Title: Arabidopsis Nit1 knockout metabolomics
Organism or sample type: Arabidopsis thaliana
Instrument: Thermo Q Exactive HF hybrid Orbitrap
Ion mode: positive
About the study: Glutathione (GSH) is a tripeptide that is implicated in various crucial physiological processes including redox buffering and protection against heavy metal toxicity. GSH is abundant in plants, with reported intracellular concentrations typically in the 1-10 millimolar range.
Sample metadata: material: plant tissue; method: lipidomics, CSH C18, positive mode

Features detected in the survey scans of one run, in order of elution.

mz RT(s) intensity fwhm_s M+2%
685.4370 354 1.1e7 4 13
149.0236 356 2.6e7 4 -
779.5659 357 4.9e7 4 13
774.6108 357 3.8e7 3 13
130.1593 359 1.6e7 59 -
149.0237 360 2.6e7 7 -
749.6247 360 6.8e6 3 19
550.6298 361 6.0e7 4 9
768.5790 361 2.1e7 3 16
943.6347 361 1.5e7 4 17
938.6795 361 6.9e6 4 18
186.0585 364 1.2e7 58 -
784.6619 364 1.3e7 3 17
788.6180 364 4.4e7 4 14
842.6733 364 4.0e7 6 -
816.6576 364 2.4e7 5 14
864.6553 364 1.2e7 6 18
680.6208 364 6.9e6 6 -
838.6395 364 6.3e6 5 16
805.5817 366 6.6e6 3 15
885.5545 368 2.9e7 3 21
844.6796 368 6.8e6 6 -
893.5445 370 6.8e8 5 39
892.5374 370 6.2e7 5 -
223.3819 370 7.3e6 5 -
223.6324 370 5.4e6 5 -
149.0236 372 1.4e7 2 -
768.5785 373 5.7e7 4 14
522.5980 373 1.3e7 4 7
844.6079 375 8.4e6 3 12
679.6192 376 2.0e7 7 15
732.6670 376 7.9e6 6 16
697.6297 377 1.2e7 5 16
737.6224 377 5.3e6 8 -
149.0236 377 2.3e7 7 -
885.5543 378 6.2e6 5 25
784.6617 379 1.3e7 5 16
610.5418 379 1.6e8 3 9
615.4968 379 5.7e7 3 8
638.5735 379 8.9e6 4 12
575.5042 379 7.6e6 3 8
313.2741 379 6.1e6 3 -
149.0236 382 2.8e7 7 -
636.5573 382 9.8e6 5 -
641.5128 382 6.3e6 4 11
772.5867 385 7.4e6 4 13
870.6238 385 7.8e6 4 15
442.4051 385 7.4e6 3 6
580.5464 386 1.2e7 5 -
895.5472 388 3.1e7 4 -
565.5679 388 1.2e7 4 8
915.5262 388 6.2e6 5 39
893.5444 389 8.1e7 4 -
149.0236 390 2.5e7 3 -
751.5522 390 7.1e6 3 13
636.5574 391 1.1e7 3 10
680.6213 395 5.8e6 7 -
149.0237 398 2.6e7 9 -
545.5094 398 1.5e7 4 10
789.6171 400 1.7e7 4 18
749.6247 401 3.5e7 4 18
784.6619 401 4.3e7 5 18
870.7047 403 5.8e6 4 21
548.5049 403 7.1e7 3 8
844.6891 404 3.3e7 5 16
149.0236 405 2.6e7 6 -
866.6709 405 1.4e7 7 18
869.5594 406 9.3e6 4 -
149.0237 407 2.7e7 2 -
553.4413 410 7.6e6 4 9
758.2230 410 7.4e6 3 59
612.5572 410 6.2e6 3 9
872.6384 411 1.1e7 4 18
149.0236 412 2.6e7 6 -
149.0236 416 2.6e7 3 -
301.1415 419 5.5e6 39 3
638.5731 419 8.2e6 4 11
643.5285 419 7.0e6 4 11
149.0236 421 2.7e7 6 -
826.6337 422 9.8e6 4 16
800.6181 423 2.1e7 4 14
149.0236 425 3.2e7 8 -
784.6616 426 7.2e6 4 16
747.6818 428 7.7e6 10 18
593.5992 429 9.5e6 4 9
149.0236 432 3.1e7 2 -
747.6089 432 1.1e7 3 18
787.6012 432 5.7e6 3 -
782.6458 433 1.4e7 3 -
893.5563 433 1.2e7 8 21
871.5752 434 1.0e9 6 20
217.8898 434 1.0e7 6 -
826.6338 434 9.3e6 4 15
217.8966 434 7.0e6 6 -
218.1403 434 6.6e6 6 -
682.6356 438 7.4e6 4 15
149.0236 439 2.7e7 9 -
508.5461 443 2.2e7 3 -
747.6091 443 1.0e7 7 21
894.7018 443 9.7e6 3 17
872.7188 444 2.8e7 4 17
832.2424 445 1.2e8 3 70
854.6886 445 3.3e7 4 21
814.6725 445 7.6e6 4 19
149.0236 445 2.4e7 2 -
871.5751 446 3.6e8 3 20
579.5356 446 1.5e7 3 9
893.5564 446 1.4e7 4 21
782.6461 446 1.3e7 9 -
648.6091 446 1.6e8 3 12
614.5734 446 3.2e7 3 8
613.5718 446 1.8e7 3 -
619.5282 446 1.0e7 4 9
630.5985 446 7.5e6 3 10
149.0236 449 2.9e7 4 -
666.6410 454 6.9e6 4 12
301.1416 455 6.5e6 10 2
149.0236 458 2.8e7 3 -
828.6492 460 3.8e7 4 16
768.6668 461 1.6e8 4 17
751.6399 461 6.4e6 4 18
773.6215 463 1.2e7 5 -
648.6092 463 8.4e7 3 12
613.5719 463 7.1e6 3 13
149.0236 467 3.8e7 4 -
301.1415 467 7.9e6 7 -
861.6596 471 8.2e6 5 18
149.0236 472 3.5e7 5 -
856.7044 472 2.4e7 4 18
668.6566 472 7.3e6 4 12
149.0236 474 3.4e7 7 -
906.2617 476 2.4e8 3 80
301.1415 479 6.7e6 8 -
149.0236 481 3.1e7 2 -
536.5774 481 2.2e7 3 9
149.0235 483 3.8e7 2 -
642.6043 485 1.0e8 4 10
607.5668 485 6.5e7 4 9
814.6724 485 3.4e7 4 19
149.0236 485 3.1e7 3 -
341.3055 485 9.6e6 4 2
818.6881 485 6.1e6 4 15
647.5595 485 4.1e7 5 9
301.1416 489 7.3e6 6 -
149.0236 492 3.8e7 6 1
694.6724 492 6.0e6 5 14
149.0236 496 3.2e7 9 -
832.7043 497 3.6e7 4 18
397.3836 497 1.8e7 4 5
856.6805 497 1.0e7 4 13
837.6593 498 8.2e6 5 18
537.4453 499 9.1e7 4 8
536.4385 499 5.7e7 4 -
698.6615 499 3.5e7 5 15
581.4362 499 1.3e7 3 11
179.1646 499 9.2e6 5 -
535.4309 499 9.1e6 4 -
179.1697 499 6.3e6 5 -
341.3208 499 5.7e6 5 -
477.4463 499 5.5e6 5 -
716.6722 499 9.0e8 5 15
681.6347 499 8.5e7 5 15
721.6265 501 6.5e7 4 14
676.6043 501 5.7e6 5 15
149.0236 504 2.8e7 3 -
980.2806 504 2.5e8 4 88
714.6564 506 9.4e6 5 -
864.6344 509 7.2e7 3 23
886.6158 509 1.1e7 3 23
812.6569 510 1.4e7 4 -
149.0236 511 3.2e7 5 -
895.6802 512 9.4e6 4 19
813.6603 512 8.6e6 4 -
890.7250 512 2.5e7 4 21
301.1415 519 6.7e6 6 2
149.0236 520 4.4e7 3 -
716.6721 520 7.5e6 4 -
751.6396 522 8.6e6 3 15
768.6668 522 5.5e7 4 17
773.6216 522 9.8e6 4 16
149.0236 524 3.9e7 3 -
149.0236 525 3.7e7 5 -
654.6562 525 1.5e7 5 11
659.6116 526 7.2e6 3 13
1054.2997 531 1.6e8 4 100
866.7270 532 5.6e6 4 24
892.7407 535 6.2e7 4 22
897.6958 535 1.5e7 5 -
898.6991 536 9.4e6 5 -
149.0236 538 4.1e7 9 1
301.1415 540 9.2e6 10 2
149.0236 545 3.7e7 10 -
766.7237 548 1.6e7 4 18
784.7348 548 4.9e8 4 18
749.6970 548 3.8e7 4 18
789.6889 548 3.8e7 4 19
149.0236 554 4.3e7 13 -
301.1414 554 9.6e6 4 2
1128.3181 556 1.8e8 4 -
125.5882 556 6.9e6 4 -
